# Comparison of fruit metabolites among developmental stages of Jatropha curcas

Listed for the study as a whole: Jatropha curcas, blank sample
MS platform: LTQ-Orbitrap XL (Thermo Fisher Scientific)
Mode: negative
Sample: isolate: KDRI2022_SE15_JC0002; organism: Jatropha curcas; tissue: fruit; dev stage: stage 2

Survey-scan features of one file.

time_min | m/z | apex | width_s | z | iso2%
22.06 | 487.039 | 3.1e5 | 14 | 2 | -
22.06 | 166.998 | 2.2e5 | 11 | - | -
22.06 | 494.029 | 2.1e5 | 8 | - | -
22.06 | 1423.146 | 2.1e5 | 8 | 2 | -
22.06 | 300.998 | 1.7e5 | 11 | - | -
22.06 | 953.120 | 1.6e5 | 8 | - | -
22.06 | 586.025 | 1.6e5 | 9 | 2 | -
22.06 | 586.069 | 1.4e5 | 11 | 2 | -
22.06 | 937.097 | 1.4e5 | 8 | 2 | -
22.06 | 953.032 | 1.0e5 | 8 | - | -
22.08 | 989.065 | 3.6e5 | 19 | 1 | -
22.08 | 1430.135 | 2.3e5 | 6 | 2 | -
22.08 | 650.595 | 2.1e5 | 9 | 2 | -
22.08 | 952.078 | 1.5e5 | 9 | - | -
22.08 | 1421.631 | 1.3e5 | 8 | - | -
22.08 | 1302.197 | 1.3e5 | 19 | 1 | -
22.08 | 812.326 | 1.0e5 | 8 | - | -
22.11 | 1169.140 | 5.2e5 | 12 | 2 | -
22.11 | 1119.078 | 2.7e5 | 27 | - | -
22.11 | 983.100 | 1.3e5 | 22 | - | -
22.14 | 1376.689 | 1.0e5 | 15 | 2 | -
22.16 | 908.145 | 6.3e5 | 11 | 2 | -
22.16 | 1124.197 | 6.1e5 | 8 | 2 | -
22.16 | 1385.192 | 4.7e5 | 17 | 2 | -
22.16 | 431.084 | 1.9e5 | 14 | - | -
22.16 | 1117.208 | 1.6e5 | 8 | 2 | -
22.16 | 431.075 | 1.6e5 | 8 | - | -
22.16 | 937.082 | 1.4e5 | 22 | - | -
22.16 | 1115.191 | 1.2e5 | 6 | 2 | -
22.19 | 863.704 | 1.0e6 | 6 | 1 | -
22.19 | 311.056 | 8.6e5 | 9 | 1 | -
22.19 | 1079.254 | 7.3e5 | 6 | 2 | -
22.19 | 1295.306 | 6.9e5 | 8 | 1 | 23
22.19 | 1340.249 | 5.3e5 | 6 | 2 | -
22.19 | 647.150 | 4.9e5 | 6 | 2 | -
22.19 | 1295.808 | 4.0e5 | 6 | 2 | -
22.19 | 341.066 | 3.4e5 | 9 | 1 | -
22.19 | 1212.311 | 3.1e5 | 9 | 1 | 28
22.19 | 494.093 | 2.8e5 | 11 | 1 | -
22.19 | 899.179 | 2.5e5 | 9 | 1 | -
22.19 | 1083.171 | 2.0e5 | 8 | 1 | 56
22.19 | 499.084 | 1.2e5 | 11 | - | -
22.19 | 521.092 | 1.0e5 | 14 | - | -
22.21 | 441.196 | 2.7e5 | 10 | 1 | -
22.21 | 500.271 | 2.5e5 | 9 | - | -
22.21 | 431.078 | 1.7e5 | 8 | - | -
22.24 | 1117.099 | 2.2e5 | 16 | 1 | -
22.27 | 1011.093 | 6.7e5 | 32 | - | -
22.27 | 1120.082 | 1.9e5 | 24 | 1 | -
22.27 | 602.113 | 1.6e5 | 8 | - | -
22.27 | 983.063 | 1.0e5 | 27 | - | -
22.29 | 981.082 | 8.0e5 | 12 | 1 | 12
22.29 | 559.035 | 3.7e5 | 15 | 1 | -
22.29 | 963.071 | 2.2e5 | 11 | 1 | -
22.29 | 490.038 | 1.3e5 | 19 | 2 | -
22.32 | 582.038 | 1.4e5 | 27 | - | -
22.38 | 601.118 | 2.8e5 | 16 | 1 | -
22.38 | 395.191 | 2.0e5 | 9 | - | -
22.38 | 580.040 | 1.1e5 | 28 | - | -
22.38 | 377.181 | 1.1e5 | 7 | - | -
22.41 | 407.191 | 5.4e5 | 9 | 1 | -
22.41 | 657.344 | 5.1e5 | 9 | 1 | -
22.41 | 1101.067 | 3.3e5 | 14 | 1 | -
22.41 | 1012.096 | 3.2e5 | 33 | 1 | 15
22.41 | 756.300 | 2.8e5 | 9 | 1 | -
22.41 | 643.055 | 1.6e5 | 12 | 1 | -
22.41 | 465.019 | 1.6e5 | 12 | - | -
22.41 | 627.159 | 1.4e5 | 9 | - | -
22.41 | 443.168 | 1.4e5 | 11 | - | -
22.41 | 550.029 | 1.3e5 | 14 | 2 | -
22.44 | 543.040 | 9.2e5 | 28 | 2 | -
22.44 | 393.045 | 2.4e5 | 19 | 2 | -
22.44 | 549.254 | 1.4e5 | 9 | - | -
22.47 | 321.097 | 6.2e5 | 9 | 1 | -
22.50 | 1015.124 | 5.0e5 | 34 | 1 | 17
22.50 | 531.243 | 3.6e5 | 9 | 1 | -
22.50 | 796.201 | 3.4e5 | 11 | 1 | -
22.50 | 483.068 | 2.6e5 | 9 | - | -
22.50 | 667.061 | 2.5e5 | 9 | 1 | 76
22.50 | 895.191 | 2.3e5 | 7 | - | -
22.50 | 510.087 | 1.6e5 | 9 | - | -
22.50 | 261.003 | 9.9e4 | 14 | - | -
22.53 | 264.967 | 5.5e5 | 12 | 1 | -
22.53 | 335.040 | 4.9e5 | 11 | 1 | -
22.53 | 413.144 | 4.7e5 | 9 | 1 | -
22.53 | 215.032 | 2.3e5 | 9 | - | -
22.53 | 435.128 | 1.8e5 | 9 | - | -
22.53 | 812.196 | 1.7e5 | 9 | - | -
22.53 | 1161.087 | 1.4e5 | 24 | 1 | 34
22.53 | 291.126 | 1.1e5 | 11 | - | -
22.56 | 599.102 | 4.4e5 | 9 | 1 | -
22.56 | 589.045 | 1.5e5 | 39 | 1 | -
22.56 | 599.066 | 1.3e5 | 62 | - | -
22.56 | 225.065 | 1.0e5 | 16 | - | -
22.59 | 1179.098 | 9.4e5 | 12 | 1 | 24
22.59 | 438.964 | 1.6e5 | 12 | - | -
22.59 | 393.175 | 1.6e5 | 7 | - | -
22.61 | 623.160 | 5.7e5 | 7 | 1 | -
22.61 | 1141.118 | 4.5e5 | 9 | 1 | 20
22.61 | 551.037 | 1.3e5 | 21 | 2 | -
